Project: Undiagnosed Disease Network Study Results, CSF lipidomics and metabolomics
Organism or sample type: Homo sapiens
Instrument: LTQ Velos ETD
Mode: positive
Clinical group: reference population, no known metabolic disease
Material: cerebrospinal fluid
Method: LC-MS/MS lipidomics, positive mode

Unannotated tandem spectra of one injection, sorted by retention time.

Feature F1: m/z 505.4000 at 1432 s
strong (>30%): 447.2127 487.4405 488.3332 496.8742 497.5069
medium (5-30%): 253.1877 281.1601 283.1002 387.3946 407.3477 417.1489 445.1885 446.3854 469.4266

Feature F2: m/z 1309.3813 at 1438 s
strong (>30%): 1261.1838
medium (5-30%): 341.0922 342.9584 355.2631 429.0510 430.0745 431.1458 447.1752 503.0907 504.2009 1222.1254 1259.7556 1275.4487 1292.0782

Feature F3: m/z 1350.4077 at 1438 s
strong (>30%): 1034.9967 1075.3389 1091.1593 1291.3004 1292.0450 1293.1855 1332.9220
medium (5-30%): 430.0876 591.3851 743.9882 1170.7704 1187.9401 1248.4286 1266.8480

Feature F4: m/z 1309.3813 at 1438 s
strong (>30%): 355.0435 430.0868 1259.1943 1260.3440
medium (5-30%): 281.1268 356.0724 429.0796 503.1738 1220.7762 1224.9680 1258.0111 1272.7139 1274.2527 1279.1624

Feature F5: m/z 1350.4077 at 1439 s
strong (>30%): 939.9616 975.8049 1047.9658 1077.4644 1155.6309 1160.0940 1165.2194 1216.9015 1218.2273 1289.0610 1303.1522 1315.0563 1332.0665 1332.8889

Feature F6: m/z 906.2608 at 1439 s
strong (>30%): 149.0452 221.0849 225.0435 281.0519 299.0624 341.0187 355.0707 359.0295 429.0899
medium (5-30%): 239.0957 266.9997 285.0105 400.9854 415.0378

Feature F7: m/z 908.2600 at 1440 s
strong (>30%): 149.0452 221.0848 225.0433 281.0518 285.0104 299.0622 341.0185 342.0190 343.0167 355.0706 356.0713 357.0685 359.0294
medium (5-30%): 361.0272

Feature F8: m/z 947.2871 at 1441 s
strong (>30%): 851.2865 887.5916 897.6435 909.7029 911.2012 929.1251
medium (5-30%): 451.1821 581.3134 719.5417 797.3691 810.2980 820.6700 821.7922 888.3566

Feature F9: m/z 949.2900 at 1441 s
strong (>30%): 863.7819 888.8183 889.6468 931.7677 933.1161
medium (5-30%): 386.3499 599.6730 737.6453 810.7990 911.6965 913.7413 916.7663 927.7690 930.9861

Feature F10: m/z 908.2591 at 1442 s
strong (>30%): 149.0451 221.0847 222.0850 223.0814 225.0435 281.0521 283.0493 341.0186 342.0198 343.0161 355.0704 356.0716 357.0684 361.0270

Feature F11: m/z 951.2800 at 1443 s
strong (>30%): 354.2511 627.4749 866.3832 890.7291 892.0676 910.9698 932.4951 933.7387
medium (5-30%): 311.1918 429.2939 838.6570 839.8656 893.9516 935.5844

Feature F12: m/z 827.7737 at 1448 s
strong (>30%): 385.3387 575.4473 665.8480 743.7177 797.9301 809.7961
medium (5-30%): 184.2390 323.2524 351.0856 483.3786 589.5363 664.8263 686.9227 771.7764

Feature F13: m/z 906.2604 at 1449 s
strong (>30%): 149.0451 221.0847 225.0433 281.0518 299.0622 341.0185 355.0705 359.0293 429.0895
medium (5-30%): 147.0659 239.0953 285.0104 400.9858 415.0373

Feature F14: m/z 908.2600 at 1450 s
strong (>30%): 149.0451 221.0849 225.0434 281.0513 299.0632 341.0187 342.0204 343.0161 355.0705 356.0717 357.0681 359.0302 361.0266
medium (5-30%): 239.0955

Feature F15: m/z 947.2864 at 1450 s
strong (>30%): 350.1424 887.6420 911.5003 928.8859 929.9817 930.8797
medium (5-30%): 635.7139 817.9194 873.0406 886.8528 890.0359 897.7012 902.6377 921.9487

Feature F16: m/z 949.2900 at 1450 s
strong (>30%): 765.9318 864.7777 911.9410 931.8425 932.7057
medium (5-30%): 385.4402 633.6876 651.2526 799.1660 863.8038 889.7446 890.8167 891.8201 939.6841

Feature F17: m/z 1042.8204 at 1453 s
strong (>30%): 310.2868
medium (5-30%): 402.2347 635.5469 731.5161 732.5370 733.5250 759.6034 760.5929 761.5876
weak (<5%): 310.9462 403.3122 430.4247

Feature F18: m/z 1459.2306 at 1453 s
strong (>30%): 1322.9885 1336.4257 1337.0668 1411.1581
medium (5-30%): 1235.0409 1249.0922 1322.1481 1352.2307 1353.1154 1410.4832 1425.0127 1426.1827 1427.0449 1443.0524

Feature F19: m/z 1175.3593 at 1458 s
strong (>30%): 237.0798
medium (5-30%): 163.0592 207.0700 223.0627 233.7771 238.0809 301.1011 331.9725 764.0868 924.8822
weak (<5%): 159.0655 193.0046 792.5304 1059.6251

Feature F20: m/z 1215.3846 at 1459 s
strong (>30%): 637.3978 854.9721 1004.6953 1047.8721 1051.3660 1095.8521 1130.8435 1134.8848 1140.9707 1156.0570 1156.9872 1158.8192 1178.3649 1180.7239

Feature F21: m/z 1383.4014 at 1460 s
strong (>30%): 355.0815 429.1832 431.0640 503.1418 1335.2852
medium (5-30%): 341.0540 357.0988 430.1952 504.2507 505.0875 1296.0587 1333.8350 1334.6737 1349.2273

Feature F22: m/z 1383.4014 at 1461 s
strong (>30%): 355.0641 429.0551 430.0776 503.1105 504.1504 1333.5344 1334.3112
medium (5-30%): 356.2357 1233.6259 1297.8767 1317.6877 1323.3403 1332.2833 1348.2002

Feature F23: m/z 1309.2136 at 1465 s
strong (>30%): 1277.2212 1293.1726
medium (5-30%): 1189.1906
weak (<5%): 1101.0997 1115.3074 1188.3295 1275.8423 1292.0111

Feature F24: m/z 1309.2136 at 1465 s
strong (>30%): 1188.0731 1276.1190 1291.9757
medium (5-30%): 1099.9833 1187.2256 1275.4945
weak (<5%): 1114.1261 1274.5161

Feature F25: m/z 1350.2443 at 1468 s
strong (>30%): 811.7740 946.5880 1015.3939 1123.0083 1150.8459 1165.8484 1232.7493 1266.9462 1288.7853 1297.9567 1306.3629 1315.0162 1332.9281 1333.9999

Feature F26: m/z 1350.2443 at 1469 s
strong (>30%): 718.1139 1013.8713 1141.6843 1164.9945 1245.7896 1260.8536 1288.8694 1290.5472 1291.7653 1305.1298 1317.9902 1332.1550
medium (5-30%): 1199.7712 1283.2483

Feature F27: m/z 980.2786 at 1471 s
strong (>30%): 149.0451 221.0848 225.0433 281.0518 285.0103 299.0622 341.0185 355.0705 359.0293 415.0375
medium (5-30%): 147.0659 239.0955 400.9853 429.0895

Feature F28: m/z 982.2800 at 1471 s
strong (>30%): 149.0451 221.0847 225.0432 281.0517 282.0521 299.0621 341.0183 342.0191 343.0164 355.0703 356.0714 359.0291 415.0375
medium (5-30%): 147.0659

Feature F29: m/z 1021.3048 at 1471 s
strong (>30%): 306.2659 311.3768 574.9952 724.2987 760.8897 936.6682 937.8368 948.7476 959.3646 962.8487 963.7661 979.1381 1004.0574 1005.2246

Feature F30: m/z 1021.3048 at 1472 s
strong (>30%): 282.2787 613.7101 651.4343 711.7192 743.5981 936.6746 960.9675 985.8134 1002.8312 1003.9681 1004.5829
medium (5-30%): 308.1749 344.6923 675.4409
